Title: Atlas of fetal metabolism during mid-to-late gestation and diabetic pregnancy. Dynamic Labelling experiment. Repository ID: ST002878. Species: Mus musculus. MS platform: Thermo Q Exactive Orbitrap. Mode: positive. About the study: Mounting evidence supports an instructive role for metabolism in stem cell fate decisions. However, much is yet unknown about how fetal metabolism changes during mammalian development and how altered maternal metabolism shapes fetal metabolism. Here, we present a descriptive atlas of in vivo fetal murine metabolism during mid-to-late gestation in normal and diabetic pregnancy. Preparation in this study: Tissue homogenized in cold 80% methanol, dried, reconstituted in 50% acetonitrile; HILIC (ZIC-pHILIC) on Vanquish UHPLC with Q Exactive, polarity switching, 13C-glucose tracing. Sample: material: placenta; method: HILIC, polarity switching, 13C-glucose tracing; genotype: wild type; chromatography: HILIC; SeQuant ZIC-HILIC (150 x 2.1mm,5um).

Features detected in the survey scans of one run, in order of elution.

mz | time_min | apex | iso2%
150.0136 | 7.79 | 2.8e4 | -
170.0391 | 7.79 | 2.3e4 | -
112.1172 | 7.79 | 2.2e4 | -
330.0796 | 7.79 | 1.9e4 | -
202.0708 | 7.79 | 1.6e4 | -
263.0733 | 7.79 | 1.5e4 | -
213.1231 | 7.79 | 1.5e4 | -
635.1564 | 7.79 | 1.5e4 | -
361.1711 | 7.79 | 1.4e4 | -
142.1226 | 7.79 | 9.6e3 | -
581.1597 | 7.79 | 9.5e3 | -
212.1048 | 7.85 | 8.4e4 | -
88.0398 | 7.85 | 7.7e4 | -
212.0534 | 7.85 | 6.8e4 | -
363.1356 | 7.85 | 6.5e4 | -
190.0254 | 7.85 | 6.4e4 | -
154.0443 | 7.85 | 5.9e4 | -
245.1126 | 7.85 | 3.2e4 | -
495.1004 | 7.85 | 2.7e4 | -
310.1755 | 7.85 | 2.6e4 | -
332.0379 | 7.85 | 2.4e4 | -
249.1441 | 7.85 | 2.3e4 | -
212.0787 | 7.85 | 2.1e4 | -
231.1337 | 7.85 | 1.4e4 | -
338.1814 | 7.85 | 1.4e4 | -
145.0608 | 7.85 | 1.4e4 | -
445.1513 | 7.85 | 1.3e4 | -
338.0577 | 7.85 | 1.0e4 | -
109.0651 | 7.85 | 9.6e3 | -
196.0804 | 7.85 | 9.1e3 | -
193.0810 | 7.85 | 8.9e3 | -
427.1498 | 7.90 | 8.8e4 | -
172.0602 | 7.90 | 6.9e4 | -
330.0716 | 7.90 | 6.6e4 | -
175.0710 | 7.90 | 5.1e4 | -
150.0755 | 7.90 | 3.9e4 | -
203.1134 | 7.90 | 3.5e4 | -
309.1284 | 7.90 | 3.2e4 | -
116.1071 | 7.90 | 2.8e4 | -
173.0206 | 7.90 | 1.8e4 | -
252.0479 | 7.90 | 1.5e4 | -
198.0888 | 7.90 | 1.2e4 | -
171.1088 | 7.90 | 9.0e3 | -
86.0516 | 7.95 | 1.2e5 | -
260.0264 | 7.95 | 1.1e5 | -
152.0736 | 7.95 | 1.1e5 | -
175.1075 | 7.95 | 8.2e4 | -
195.0026 | 7.95 | 7.7e4 | -
254.0184 | 7.95 | 7.0e4 | -
471.1022 | 7.95 | 6.7e4 | -
171.0763 | 7.95 | 6.4e4 | -
119.0582 | 7.95 | 6.3e4 | -
134.0631 | 7.95 | 6.3e4 | -
331.1103 | 7.95 | 3.6e4 | -
85.0289 | 7.95 | 3.0e4 | -
100.0509 | 7.95 | 2.4e4 | -
172.0716 | 7.95 | 2.3e4 | -
584.1573 | 7.95 | 2.2e4 | -
226.0374 | 7.95 | 1.6e4 | -
251.0540 | 7.95 | 1.5e4 | -
148.0666 | 8.00 | 7.0e4 | -
170.0422 | 8.00 | 6.8e4 | -
148.0656 | 8.00 | 5.1e4 | -
164.0914 | 8.00 | 4.6e4 | -
118.0648 | 8.00 | 4.5e4 | -
189.0980 | 8.00 | 3.9e4 | -
212.1084 | 8.00 | 3.5e4 | -
315.0791 | 8.00 | 3.4e4 | -
546.2012 | 8.00 | 2.9e4 | -
252.1072 | 8.00 | 2.8e4 | -
283.2820 | 8.00 | 2.4e4 | -
152.0318 | 8.00 | 1.9e4 | -
117.0659 | 8.00 | 1.7e4 | -
84.0423 | 8.00 | 1.5e4 | -
132.0372 | 8.00 | 1.2e4 | -
213.1594 | 8.00 | 9.4e3 | -
100.0397 | 8.00 | 8.4e3 | -
249.1075 | 8.05 | 9.7e4 | -
124.9995 | 8.05 | 8.7e4 | -
114.0551 | 8.05 | 7.3e4 | -
214.0584 | 8.05 | 6.7e4 | -
162.0863 | 8.05 | 6.5e4 | -
246.1558 | 8.05 | 5.4e4 | -
156.9635 | 8.05 | 4.8e4 | -
133.0971 | 8.05 | 4.2e4 | -
130.0975 | 8.05 | 3.6e4 | -
246.0791 | 8.05 | 2.9e4 | -
387.1897 | 8.05 | 2.7e4 | -
141.0657 | 8.05 | 2.6e4 | -
70.0655 | 8.05 | 2.5e4 | -
112.1161 | 8.05 | 2.5e4 | -
291.0679 | 8.05 | 2.5e4 | -
338.0736 | 8.05 | 2.1e4 | -
212.1113 | 8.05 | 1.9e4 | -
218.1496 | 8.11 | 8.6e4 | -
88.1125 | 8.11 | 7.6e4 | -
98.9844 | 8.11 | 4.3e4 | -
139.0752 | 8.11 | 9.5e3 | -
124.0757 | 8.11 | 6.8e3 | -
340.0274 | 8.16 | 1.1e5 | -
412.1121 | 8.16 | 1.0e5 | -
298.0962 | 8.16 | 1.0e5 | -
86.0968 | 8.16 | 6.7e4 | -
184.0890 | 8.16 | 5.1e4 | -
325.1120 | 8.16 | 4.4e4 | -
186.1234 | 8.16 | 4.3e4 | -
548.1700 | 8.16 | 4.2e4 | -
425.0432 | 8.16 | 4.0e4 | -
381.0781 | 8.16 | 2.6e4 | -
184.0367 | 8.16 | 2.3e4 | -
166.0628 | 8.16 | 2.1e4 | -
145.0494 | 8.16 | 2.0e4 | -
183.8730 | 8.16 | 1.9e4 | -
153.1020 | 8.16 | 1.2e4 | -
114.1279 | 8.16 | 1.1e4 | -
171.1379 | 8.16 | 1.0e4 | -
135.1167 | 8.16 | 9.1e3 | -
249.0535 | 8.22 | 1.2e5 | -
284.0318 | 8.22 | 1.1e5 | -
360.1492 | 8.22 | 9.2e4 | -
178.0084 | 8.22 | 8.1e4 | -
146.9818 | 8.22 | 7.1e4 | -
198.0367 | 8.22 | 6.7e4 | -
155.1064 | 8.22 | 6.4e4 | -
74.0242 | 8.22 | 6.1e4 | -
384.1140 | 8.22 | 5.7e4 | -
89.0431 | 8.22 | 5.4e4 | -
361.0738 | 8.22 | 5.3e4 | -
504.1787 | 8.22 | 5.0e4 | -
417.1417 | 8.22 | 4.1e4 | -
98.0604 | 8.22 | 3.4e4 | -
112.9998 | 8.22 | 3.0e4 | -
252.0638 | 8.22 | 2.9e4 | -
90.0464 | 8.22 | 2.9e4 | -
366.0236 | 8.22 | 2.6e4 | -
610.2306 | 8.22 | 2.5e4 | -
117.0377 | 8.22 | 2.4e4 | -
449.0869 | 8.22 | 2.4e4 | -
204.1227 | 8.22 | 2.3e4 | -
264.0894 | 8.22 | 2.2e4 | -
473.1371 | 8.22 | 2.2e4 | -
163.0599 | 8.22 | 2.1e4 | -
369.0222 | 8.22 | 1.6e4 | -
186.2215 | 8.22 | 1.6e4 | -
98.9811 | 8.22 | 1.5e4 | -
187.1073 | 8.22 | 1.4e4 | -
71.0728 | 8.22 | 1.2e4 | -
117.0701 | 8.22 | 1.2e4 | -
339.3441 | 8.22 | 1.1e4 | -
139.1228 | 8.22 | 1.1e4 | -
140.1069 | 8.22 | 8.1e3 | -
480.0998 | 8.27 | 8.0e4 | -
263.0491 | 8.27 | 7.1e4 | -
238.0915 | 8.27 | 7.1e4 | -
374.0952 | 8.27 | 7.0e4 | -
457.1671 | 8.27 | 5.4e4 | -
184.0453 | 8.27 | 4.8e4 | -
285.1188 | 8.27 | 3.1e4 | -
345.1045 | 8.27 | 2.9e4 | -
186.1595 | 8.27 | 2.5e4 | -
157.0607 | 8.27 | 2.5e4 | -
203.0479 | 8.27 | 2.4e4 | -
576.1916 | 8.27 | 2.4e4 | -
144.1018 | 8.27 | 2.3e4 | -
118.0410 | 8.27 | 2.1e4 | -
195.0875 | 8.27 | 1.7e4 | -
111.0807 | 8.27 | 1.4e4 | -
306.0920 | 8.27 | 1.2e4 | -
71.0713 | 8.27 | 8.6e3 | -
88.0761 | 8.32 | 1.0e5 | -
113.0000 | 8.32 | 9.0e4 | -
144.9820 | 8.32 | 6.8e4 | -
228.0367 | 8.32 | 4.6e4 | -
271.1030 | 8.32 | 4.4e4 | -
219.0973 | 8.32 | 4.2e4 | -
134.0811 | 8.32 | 3.5e4 | -
284.1712 | 8.32 | 3.1e4 | -
270.1002 | 8.32 | 2.6e4 | -
502.0811 | 8.32 | 2.5e4 | -
113.1093 | 8.32 | 1.5e4 | -
507.1105 | 8.32 | 1.5e4 | -
96.0892 | 8.32 | 1.3e4 | -
143.0814 | 8.32 | 1.0e4 | -
450.1568 | 8.37 | 4.4e4 | -
335.0629 | 8.37 | 4.2e4 | -
319.0157 | 8.37 | 3.7e4 | -
276.1659 | 8.37 | 3.6e4 | -
148.0714 | 8.37 | 3.5e4 | -
324.0449 | 8.37 | 3.5e4 | -
310.1126 | 8.37 | 3.3e4 | -
193.0943 | 8.37 | 3.0e4 | -
248.1596 | 8.37 | 2.0e4 | -
195.0025 | 8.42 | 8.4e4 | -
175.0824 | 8.42 | 7.5e4 | -
109.1014 | 8.42 | 5.6e4 | -
282.1178 | 8.42 | 4.6e4 | -
304.0996 | 8.42 | 4.3e4 | -
172.0717 | 8.42 | 4.3e4 | -
298.0520 | 8.42 | 3.7e4 | -
140.0106 | 8.42 | 2.6e4 | -
